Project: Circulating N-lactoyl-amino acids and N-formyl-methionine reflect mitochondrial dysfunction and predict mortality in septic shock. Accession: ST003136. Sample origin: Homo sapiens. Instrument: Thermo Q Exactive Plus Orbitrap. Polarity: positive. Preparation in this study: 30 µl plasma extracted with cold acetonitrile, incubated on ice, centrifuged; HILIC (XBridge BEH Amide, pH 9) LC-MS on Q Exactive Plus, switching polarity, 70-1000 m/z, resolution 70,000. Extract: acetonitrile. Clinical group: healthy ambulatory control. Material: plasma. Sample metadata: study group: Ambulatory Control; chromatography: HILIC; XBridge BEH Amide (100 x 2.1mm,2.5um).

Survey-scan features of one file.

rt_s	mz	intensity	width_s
262	253.100	4.8e4	7
264	140.037	9.1e5	5
264	246.108	4.1e5	6
264	228.994	1.6e5	9
264	165.013	1.4e5	12
264	182.078	1.1e5	4
264	223.169	6.2e4	7
264	632.400	4.7e4	5
264	344.911	4.6e4	12
264	135.044	4.1e4	5
264	637.355	4.0e4	6
264	157.076	3.5e4	13
265	122.081	6.4e5	16
265	243.074	5.2e5	6
265	184.001	4.0e5	6
265	86.099	3.7e5	7
265	162.019	3.6e5	6
265	160.097	3.0e5	6
265	152.071	1.9e5	6
265	243.134	1.6e5	6
265	282.133	9.6e4	7
265	175.086	9.2e4	10
265	259.048	8.1e4	6
265	237.087	7.5e4	7
265	348.238	7.0e4	6
265	382.071	6.5e4	5
265	131.082	5.3e4	6
265	234.087	5.2e4	15
265	86.106	5.1e4	7
265	274.165	4.5e4	6
265	279.134	4.3e4	7
265	601.265	3.8e4	5
265	487.283	3.3e4	9
265	172.083	3.2e4	5
266	171.113	4.0e5	7
266	199.063	3.3e5	6
266	220.108	2.8e5	19
266	222.121	1.8e5	7
266	173.128	1.6e5	7
266	234.024	1.5e5	9
266	271.132	1.4e5	6
266	265.056	1.2e5	7
266	760.584	1.0e5	10
266	115.075	1.0e5	6
266	158.081	9.7e4	11
266	86.101	9.1e4	6
266	786.600	8.6e4	12
266	337.175	7.7e4	7
266	808.584	6.9e4	10
266	811.603	5.7e4	9
266	238.095	4.3e4	5
266	70.065	3.9e4	16
266	142.034	3.5e4	5
266	257.113	3.4e4	6
267	152.068	2.8e5	6
267	221.045	2.3e5	7
267	174.050	2.1e5	6
267	82.065	1.0e5	7
267	329.142	9.5e4	6
267	156.065	9.1e4	7
267	475.247	9.0e4	5
267	215.103	8.3e4	7
267	275.123	8.1e4	7
267	392.095	6.8e4	6
267	408.069	5.9e4	5
267	291.983	5.7e4	6
267	203.081	5.1e4	9
267	168.042	5.0e4	6
267	297.106	5.0e4	6
267	236.021	4.7e4	6
267	279.159	4.7e4	27
267	188.128	4.4e4	11
267	192.039	4.3e4	7
267	98.096	4.2e4	11
267	117.066	4.0e4	66
267	293.980	3.7e4	6
267	237.019	3.4e4	6
269	80.948	4.0e5	33
269	206.040	3.1e5	5
269	172.097	2.9e5	6
269	353.192	1.9e5	7
269	82.945	1.5e5	28
269	783.572	1.2e5	11
269	132.052	1.1e5	7
269	189.123	8.1e4	11
269	237.123	7.5e4	6
269	186.112	6.9e4	6
269	324.080	5.9e4	7
269	97.065	4.2e4	15
269	351.175	3.8e4	5
269	151.084	3.3e4	10
269	174.076	3.3e4	5
270	204.087	8.5e5	9
270	122.081	6.8e5	10
270	542.238	6.4e5	7
270	162.112	4.5e5	7
270	186.076	3.1e5	9
270	138.055	3.0e5	7
270	129.102	2.7e5	7
270	162.076	2.6e5	6
270	104.992	2.0e5	34
270	277.116	1.8e5	7
270	126.055	1.1e5	12
270	415.114	8.7e4	5
270	255.134	7.4e4	6
270	99.067	7.1e4	53
270	120.066	6.3e4	5
270	302.038	5.5e4	6
270	73.076	5.5e4	13
270	89.071	5.2e4	63
270	89.035	4.8e4	25
270	765.333	4.5e4	5
270	293.089	3.9e4	6
270	117.102	3.3e4	19
270	221.111	3.2e4	12
271	175.058	7.9e5	7
271	191.081	2.7e5	7
271	230.139	2.2e5	6
271	184.058	1.7e5	5
271	128.071	1.6e5	10
271	147.022	1.4e5	6
271	150.051	1.3e5	6
271	72.081	1.2e5	12
271	121.040	1.2e5	6
271	213.063	1.1e5	5
271	134.117	9.8e4	76
271	279.031	8.1e4	6
271	195.121	3.2e4	24
272	260.053	8.3e5	7
272	204.044	7.7e5	6
272	114.055	7.4e5	7
272	168.063	7.0e5	6
272	162.014	6.6e5	6
272	148.043	5.9e5	6
272	132.066	4.6e5	6
272	85.028	3.9e5	5
272	144.066	2.6e5	12
272	154.047	1.9e5	6
272	217.118	1.3e5	6
272	359.124	1.2e5	9
272	170.118	1.1e5	7
272	430.161	1.1e5	10
272	188.049	1.0e5	6
272	167.048	9.7e4	6
272	219.135	8.0e4	5
272	72.044	7.5e4	10
272	327.983	7.1e4	7
272	195.088	6.5e4	7
272	239.100	6.5e4	5
272	127.086	5.5e4	17
272	101.017	4.7e4	6
272	95.060	4.5e4	12
272	161.071	3.8e4	10
272	74.024	3.8e4	10
272	124.076	3.5e4	22
272	105.052	3.3e4	5
273	102.055	8.0e5	7
273	222.097	8.0e5	9
273	262.038	4.8e5	10
273	200.128	3.8e5	7
273	102.037	3.3e5	6
273	87.026	3.0e5	7
273	247.079	2.6e5	5
273	157.061	2.5e5	5
273	166.975	2.1e5	5
273	251.981	2.0e5	8
273	240.120	1.4e5	5
273	243.139	1.2e5	5
273	365.055	1.2e5	6
273	159.065	1.0e5	6
273	220.151	9.6e4	5
273	134.031	9.0e4	5
273	284.020	8.8e4	9
273	146.027	8.2e4	6
273	251.075	7.7e4	5
273	333.046	7.1e4	6
273	501.198	6.0e4	5
273	188.035	5.7e4	5
273	172.040	5.4e4	5
273	252.108	5.1e4	6
273	386.123	4.4e4	7
273	263.054	4.1e4	11
273	178.035	4.0e4	7
273	375.098	3.6e4	9
273	289.071	3.3e4	7
275	246.095	9.2e5	5
275	228.117	3.8e5	6
275	306.002	2.7e5	10
275	224.113	2.5e5	6
275	261.217	1.5e5	5
275	195.113	1.3e5	11
275	433.071	1.2e5	7
275	302.196	8.3e4	6
275	253.977	7.4e4	6
275	209.996	7.2e4	6
275	267.955	6.6e4	5
275	147.117	5.2e4	5
275	175.071	5.2e4	7
275	309.939	4.6e4	5
275	147.076	4.4e4	19
